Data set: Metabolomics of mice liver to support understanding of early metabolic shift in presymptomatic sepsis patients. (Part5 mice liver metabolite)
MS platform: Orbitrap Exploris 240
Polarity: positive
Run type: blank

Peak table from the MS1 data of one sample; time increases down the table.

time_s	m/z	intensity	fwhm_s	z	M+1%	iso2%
3	121.008	3.2e4	10	-	-	-
3	111.055	2.6e4	79	-	-	-
3	420.319	2.5e4	69	-	-	-
4	257.211	2.7e4	34	-	-	-
4	130.032	2.5e4	73	-	-	-
4	158.154	2.3e4	3	-	-	-
4	444.808	2.3e4	4	-	-	-
5	284.295	2.6e4	9	-	-	-
5	269.211	2.4e4	47	-	-	-
6	256.263	2.4e4	39	-	-	-
6	106.086	2.3e4	5	-	-	-
6	127.087	2.5e4	64	-	-	-
7	151.969	3.1e4	11	-	-	-
8	164.984	1.5e5	10	-	-	-
8	278.888	1.0e5	7	-	-	-
8	133.959	6.2e4	9	-	-	-
8	296.899	4.9e4	7	-	-	-
8	376.820	3.9e4	8	-	-	-
8	499.827	3.9e4	14	-	-	-
8	394.831	3.3e4	13	-	-	-
8	289.894	3.2e4	9	-	-	-
8	101.107	3.1e4	59	-	-	-
8	273.880	3.0e4	13	-	-	-
8	161.096	2.9e4	77	-	-	-
8	200.184	2.3e4	65	-	-	-
8	121.990	2.1e4	29	-	-	-
8	104.963	3.4e5	20	-	-	-
8	88.968	1.9e5	13	-	-	-
8	118.979	1.1e5	12	-	-	-
8	130.963	1.1e5	14	-	-	-
8	136.990	7.1e4	10	-	-	-
8	246.862	6.5e4	17	-	-	-
8	149.972	5.9e4	17	-	-	-
8	152.969	3.5e4	15	-	-	-
8	192.972	3.4e4	59	-	-	-
8	277.201	3.3e4	79	-	-	-
8	378.813	3.3e4	7	-	-	-
8	336.931	2.9e4	23	-	-	-
8	151.985	2.6e4	8	-	-	-
8	168.980	2.3e4	4	-	-	-
9	191.972	3.3e5	61	-	-	-
9	119.959	1.9e5	77	-	-	-
9	98.980	9.0e4	34	-	-	-
9	159.982	8.4e4	8	-	-	-
9	485.811	7.8e4	55	-	-	-
9	75.969	5.4e4	77	-	-	-
9	481.818	5.3e4	57	-	-	-
9	205.988	5.1e4	19	-	-	-
9	145.954	4.9e4	16	-	-	-
9	122.974	4.7e4	27	-	-	-
9	177.993	4.3e4	10	-	-	-
9	294.920	3.8e4	59	-	-	-
9	466.818	3.5e4	15	-	-	-
9	158.974	3.0e4	14	-	-	-
9	190.988	2.4e4	58	-	-	-
9	133.966	2.2e4	15	-	-	-
10	281.912	7.7e4	19	-	-	-
10	148.973	6.6e4	13	-	-	-
10	145.967	5.3e4	18	-	-	-
10	144.983	4.6e4	11	-	-	-
10	100.932	4.3e4	14	-	-	-
10	149.985	4.0e4	15	-	-	-
10	422.804	3.8e4	55	-	-	-
10	127.956	3.1e4	6	-	-	-
10	262.916	2.8e4	11	-	-	-
10	151.972	2.5e4	13	-	-	-
10	172.141	2.4e4	19	-	-	-
10	280.888	2.4e4	20	-	-	-
10	290.926	2.2e4	13	-	-	-
10	79.956	4.2e5	31	-	-	-
10	103.979	7.1e4	31	-	-	-
10	146.974	3.1e4	10	-	-	-
10	364.834	2.5e4	6	-	-	-
10	81.053	2.3e4	16	-	-	-
12	144.102	3.6e4	55	-	-	-
12	158.081	2.1e4	72	-	-	-
12	96.982	2.0e5	32	-	-	-
12	167.972	3.0e4	32	-	-	-
13	173.029	2.3e5	25	-	-	-
13	81.954	1.8e5	27	-	-	-
13	97.966	7.8e4	46	-	-	-
13	111.982	2.7e4	12	-	-	-
14	99.964	4.0e4	38	-	-	-
14	216.085	3.8e4	79	-	-	-
14	98.060	2.2e4	78	-	-	-
15	403.860	7.8e4	20	-	-	-
15	418.840	2.8e4	23	-	-	-
15	175.026	2.1e4	21	-	-	-
15	172.033	2.9e4	18	-	-	-
15	416.844	2.9e4	21	-	-	-
16	419.812	2.2e4	46	-	-	-
17	157.018	8.7e4	29	-	-	-
17	415.845	4.9e4	26	-	-	-
17	401.866	2.6e4	22	-	-	-
17	417.840	1.5e5	25	-	-	-
17	158.017	7.6e4	30	-	-	-
18	677.335	9.5e4	6	1	32	-
18	660.308	5.4e4	6	-	-	-
18	171.033	2.9e4	20	-	-	-
18	435.814	2.7e4	29	-	-	-
